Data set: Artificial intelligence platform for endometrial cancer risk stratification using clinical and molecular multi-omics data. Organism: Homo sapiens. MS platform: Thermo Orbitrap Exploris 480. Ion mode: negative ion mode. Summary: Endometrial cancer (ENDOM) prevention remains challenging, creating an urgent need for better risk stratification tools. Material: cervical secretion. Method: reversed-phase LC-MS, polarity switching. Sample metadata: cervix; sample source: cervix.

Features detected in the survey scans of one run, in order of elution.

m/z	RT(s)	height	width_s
384.718	54	4.0e5	5
236.866	54	4.0e5	12
947.784	55	1.3e6	9
442.676	55	5.4e5	7
446.670	55	5.3e5	5
300.749	55	5.2e5	6
292.827	55	5.0e5	12
462.644	55	4.8e5	8
212.021	55	4.8e5	17
301.042	55	4.8e5	10
286.060	55	4.8e5	12
176.837	55	4.5e5	11
504.629	55	4.1e5	7
578.562	55	4.0e5	5
216.036	55	3.8e5	5
269.929	55	3.6e5	4
476.622	55	3.5e5	6
153.868	55	2.1e6	9
136.892	55	1.5e6	9
154.928	55	1.5e6	15
155.866	55	1.5e6	9
166.833	55	1.1e6	16
171.006	55	1.0e6	15
212.839	55	9.0e5	7
316.981	55	5.1e5	12
366.057	55	4.7e5	7
562.588	55	4.2e5	5
377.070	55	3.9e5	5
299.880	55	3.4e5	5
96.960	56	3.0e6	28
198.925	56	2.4e6	15
128.892	56	1.7e6	9
172.842	56	1.4e6	9
161.842	56	7.6e5	15
148.864	56	6.1e5	6
218.817	56	6.0e5	13
264.781	56	5.0e5	9
516.608	56	4.7e5	6
88.981	56	4.2e5	12
202.918	56	3.4e5	12
